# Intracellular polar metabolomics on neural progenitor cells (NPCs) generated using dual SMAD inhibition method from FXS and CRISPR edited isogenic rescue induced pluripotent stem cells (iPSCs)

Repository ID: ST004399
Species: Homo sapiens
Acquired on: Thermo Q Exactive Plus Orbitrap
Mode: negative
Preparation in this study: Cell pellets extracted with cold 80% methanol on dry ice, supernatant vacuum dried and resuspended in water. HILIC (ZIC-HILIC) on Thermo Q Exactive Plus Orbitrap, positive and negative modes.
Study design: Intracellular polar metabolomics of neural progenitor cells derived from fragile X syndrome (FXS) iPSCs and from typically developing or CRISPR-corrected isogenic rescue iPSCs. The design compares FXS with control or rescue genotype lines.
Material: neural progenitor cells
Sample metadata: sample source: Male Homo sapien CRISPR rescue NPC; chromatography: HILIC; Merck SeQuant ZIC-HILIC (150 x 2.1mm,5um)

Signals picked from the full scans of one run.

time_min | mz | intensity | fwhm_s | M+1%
7.74 | 318.010 | 1.6e5 | 7 | -
7.74 | 335.902 | 1.2e5 | 26 | -
7.74 | 438.984 | 9.4e4 | 6 | -
7.74 | 330.077 | 7.6e4 | 9 | -
7.76 | 165.836 | 6.3e5 | 9 | -
7.76 | 142.050 | 5.6e5 | 51 | -
7.76 | 275.054 | 4.6e5 | 9 | 12
7.76 | 121.032 | 4.4e5 | 20 | -
7.76 | 130.035 | 3.5e5 | 30 | -
7.76 | 187.097 | 2.9e5 | 29 | -
7.76 | 132.041 | 2.6e5 | 20 | -
7.76 | 143.047 | 2.1e5 | 19 | -
7.76 | 210.939 | 1.6e5 | 6 | -
7.76 | 120.028 | 1.4e5 | 14 | -
7.76 | 282.033 | 1.4e5 | 7 | -
7.76 | 137.023 | 1.4e5 | 66 | -
7.76 | 219.051 | 1.1e5 | 6 | -
7.76 | 170.081 | 1.0e5 | 31 | -
7.76 | 154.050 | 9.6e4 | 23 | -
7.76 | 239.077 | 9.3e4 | 11 | -
7.76 | 157.061 | 9.2e4 | 14 | -
7.76 | 230.904 | 7.2e4 | 4 | -
7.76 | 361.007 | 4.1e5 | 6 | 13
7.76 | 360.087 | 2.8e5 | 16 | 15
7.76 | 360.011 | 1.0e5 | 7 | -
7.76 | 464.861 | 7.0e4 | 10 | -
7.78 | 130.956 | 2.2e5 | 6 | -
7.78 | 132.037 | 2.1e5 | 68 | -
7.78 | 328.169 | 1.6e5 | 6 | 11
7.78 | 134.016 | 1.4e5 | 13 | -
7.78 | 138.018 | 1.4e5 | 56 | -
7.78 | 133.045 | 1.3e5 | 27 | -
7.78 | 218.103 | 1.1e5 | 17 | -
7.78 | 80.915 | 1.1e5 | 7 | -
7.78 | 166.061 | 1.1e5 | 11 | -
7.78 | 217.071 | 1.1e5 | 7 | -
7.78 | 190.035 | 9.7e4 | 9 | -
7.78 | 152.071 | 9.0e4 | 9 | -
7.78 | 171.830 | 8.5e4 | 7 | -
7.78 | 195.077 | 7.6e4 | 7 | -
7.78 | 197.092 | 7.2e4 | 16 | -
7.79 | 293.176 | 3.6e5 | 11 | 22
7.79 | 369.121 | 1.0e5 | 7 | -
7.79 | 221.082 | 7.9e4 | 21 | -
7.81 | 226.012 | 3.6e5 | 17 | 12
7.81 | 164.835 | 3.0e5 | 7 | -
7.81 | 169.833 | 1.9e5 | 9 | -
7.81 | 210.982 | 1.6e5 | 29 | -
7.81 | 74.031 | 1.3e5 | 20 | -
7.81 | 140.071 | 1.3e5 | 26 | -
7.81 | 179.034 | 1.2e5 | 44 | -
7.81 | 180.066 | 9.8e4 | 24 | -
7.81 | 238.108 | 8.9e4 | 31 | -
7.81 | 116.906 | 7.5e4 | 11 | -
7.81 | 227.951 | 7.2e4 | 7 | -
7.81 | 118.903 | 6.9e4 | 13 | -
7.83 | 208.985 | 4.3e5 | 27 | -
7.83 | 347.075 | 4.0e5 | 19 | 13
7.83 | 116.034 | 3.8e5 | 67 | -
7.83 | 145.013 | 2.7e5 | 19 | -
7.83 | 201.801 | 1.9e5 | 9 | -
7.83 | 135.970 | 1.9e5 | 117 | -
7.83 | 167.836 | 1.5e5 | 7 | -
7.83 | 170.832 | 1.4e5 | 14 | -
7.85 | 293.010 | 3.8e5 | 21 | -
7.85 | 211.001 | 1.7e5 | 11 | -
7.85 | 168.835 | 8.3e4 | 9 | -
7.85 | 136.039 | 7.7e4 | 16 | -
7.85 | 187.108 | 6.8e4 | 11 | -
7.85 | 139.003 | 6.7e4 | 11 | -
7.88 | 108.019 | 5.0e5 | 14 | -
7.88 | 172.062 | 3.7e5 | 17 | -
7.88 | 135.030 | 3.7e5 | 6 | -
7.88 | 187.061 | 3.6e5 | 23 | -
7.88 | 123.019 | 2.6e5 | 13 | -
7.88 | 201.077 | 2.3e5 | 17 | -
7.88 | 138.066 | 2.3e5 | 11 | -
7.88 | 152.045 | 2.0e5 | 14 | -
7.88 | 139.050 | 2.0e5 | 40 | -
7.88 | 113.034 | 1.9e5 | 13 | -
7.88 | 127.039 | 1.8e5 | 93 | -
7.88 | 96.008 | 1.7e5 | 17 | -
7.88 | 200.093 | 1.6e5 | 13 | -
7.88 | 205.072 | 1.5e5 | 19 | -
7.88 | 111.055 | 1.4e5 | 17 | -
7.88 | 93.044 | 1.2e5 | 16 | -
7.88 | 212.020 | 9.9e4 | 7 | -
7.88 | 160.039 | 9.6e4 | 14 | -
7.88 | 181.061 | 9.3e4 | 10 | -
7.88 | 120.995 | 9.1e4 | 14 | -
7.88 | 169.061 | 7.4e4 | 24 | -
7.88 | 111.044 | 7.3e4 | 14 | -
7.88 | 155.045 | 7.3e4 | 11 | -
7.88 | 226.109 | 6.8e4 | 4 | -
7.88 | 255.822 | 4.9e5 | 6 | -
7.88 | 257.819 | 4.8e5 | 6 | -
7.88 | 259.816 | 1.5e5 | 6 | -
7.90 | 159.067 | 5.9e5 | 17 | -
7.90 | 150.066 | 4.7e5 | 17 | -
7.90 | 82.040 | 4.3e5 | 13 | -
7.90 | 177.077 | 3.0e5 | 19 | -
7.90 | 210.078 | 2.3e5 | 28 | -
7.90 | 135.055 | 2.2e5 | 26 | -
7.90 | 176.009 | 1.9e5 | 10 | -
7.90 | 74.992 | 1.5e5 | 27 | -
7.90 | 148.062 | 1.2e5 | 10 | -
7.90 | 295.007 | 1.2e5 | 23 | -
7.90 | 72.008 | 1.1e5 | 17 | -
7.90 | 199.061 | 1.1e5 | 16 | -
7.90 | 100.984 | 1.0e5 | 13 | -
7.90 | 130.021 | 9.4e4 | 9 | -
7.90 | 185.045 | 9.2e4 | 9 | -
7.90 | 181.050 | 9.1e4 | 63 | -
7.90 | 153.029 | 8.5e4 | 20 | -
7.90 | 141.066 | 7.7e4 | 16 | -
7.90 | 178.072 | 6.8e4 | 6 | -
7.90 | 297.823 | 6.7e4 | 7 | -
7.92 | 124.050 | 4.1e5 | 13 | -
7.92 | 95.024 | 3.4e5 | 14 | -
7.92 | 99.019 | 2.4e5 | 14 | -
7.92 | 108.038 | 2.0e5 | 20 | -
7.92 | 134.071 | 1.5e5 | 10 | -
7.92 | 96.055 | 1.3e5 | 14 | -
7.92 | 177.040 | 1.2e5 | 30 | -
7.92 | 204.088 | 1.2e5 | 14 | -
7.92 | 134.041 | 1.2e5 | 21 | -
7.92 | 138.055 | 1.1e5 | 31 | -
7.92 | 164.082 | 1.1e5 | 17 | -
7.92 | 245.043 | 1.1e5 | 12 | -
7.92 | 146.024 | 9.7e4 | 37 | -
7.92 | 144.037 | 9.5e4 | 17 | -
7.92 | 141.979 | 9.1e4 | 13 | -
7.92 | 126.018 | 9.0e4 | 10 | -
7.92 | 161.037 | 8.4e4 | 6 | -
7.92 | 157.030 | 8.2e4 | 23 | -
7.92 | 149.035 | 7.9e4 | 9 | -
7.95 | 186.078 | 4.9e5 | 28 | -
7.95 | 110.035 | 4.0e5 | 14 | -
7.95 | 216.088 | 3.9e5 | 131 | -
7.95 | 193.072 | 1.4e5 | 61 | -
7.95 | 307.115 | 1.1e5 | 11 | -
7.95 | 203.093 | 9.9e4 | 20 | -
7.95 | 204.030 | 9.0e4 | 16 | -
7.95 | 157.086 | 7.6e4 | 14 | -
7.95 | 174.012 | 7.1e4 | 6 | -
7.95 | 228.051 | 6.6e4 | 20 | -
7.95 | 479.118 | 6.5e4 | 16 | -
7.95 | 298.114 | 2.8e5 | 13 | -
7.97 | 292.016 | 9.4e4 | 10 | -
7.97 | 154.959 | 9.2e4 | 17 | -
8.00 | 147.066 | 4.5e5 | 43 | -
8.00 | 162.066 | 4.4e5 | 13 | -
8.00 | 107.043 | 4.1e5 | 17 | -
8.00 | 198.078 | 3.2e5 | 26 | -
8.00 | 160.051 | 3.1e5 | 13 | -
8.00 | 146.035 | 2.9e5 | 17 | -
8.00 | 130.061 | 2.4e5 | 9 | -
8.00 | 190.073 | 2.3e5 | 19 | -
8.00 | 94.992 | 2.2e5 | 20 | -
8.00 | 228.089 | 2.1e5 | 3 | -
8.00 | 183.067 | 2.0e5 | 17 | -
8.00 | 174.066 | 1.9e5 | 20 | -
8.00 | 72.992 | 1.8e5 | 48 | -
8.00 | 212.094 | 1.7e5 | 14 | -
8.00 | 155.035 | 1.4e5 | 13 | -
8.00 | 226.073 | 1.2e5 | 21 | -
8.00 | 213.077 | 1.2e5 | 7 | -
8.00 | 166.017 | 1.1e5 | 13 | -
8.00 | 182.046 | 9.9e4 | 10 | -
8.00 | 96.044 | 9.8e4 | 16 | -
8.00 | 117.054 | 9.5e4 | 19 | -
8.00 | 217.072 | 9.1e4 | 10 | -
8.00 | 227.068 | 7.2e4 | 7 | -
8.00 | 281.116 | 6.9e4 | 4 | -
8.02 | 194.939 | 1.3e5 | 11 | -
8.02 | 194.905 | 1.3e5 | 23 | -
8.02 | 165.066 | 1.1e5 | 26 | -
8.02 | 178.050 | 8.3e4 | 10 | -
8.02 | 134.042 | 8.2e4 | 7 | -
8.02 | 150.055 | 7.6e4 | 9 | -
8.02 | 370.869 | 7.1e4 | 19 | -
8.04 | 173.957 | 4.5e5 | 14 | -
8.04 | 174.954 | 2.7e5 | 13 | -
8.04 | 239.140 | 2.1e5 | 27 | 11
8.04 | 298.990 | 1.6e5 | 10 | -
8.04 | 116.927 | 1.5e5 | 21 | -
8.04 | 118.979 | 1.3e5 | 11 | -
8.04 | 156.943 | 1.2e5 | 9 | -
8.04 | 139.039 | 9.7e4 | 27 | -
8.04 | 359.120 | 7.1e4 | 7 | -
8.05 | 239.023 | 8.4e4 | 20 | -
8.07 | 367.105 | 4.3e5 | 10 | 14
8.07 | 122.975 | 4.0e5 | 11 | -
8.07 | 237.091 | 2.3e5 | 16 | 7
8.07 | 292.892 | 1.9e5 | 19 | -
8.07 | 155.946 | 1.7e5 | 13 | -
8.07 | 110.974 | 1.6e5 | 23 | -
8.07 | 148.990 | 1.5e5 | 10 | -
8.07 | 139.006 | 1.4e5 | 9 | -
8.07 | 366.109 | 1.2e5 | 10 | -
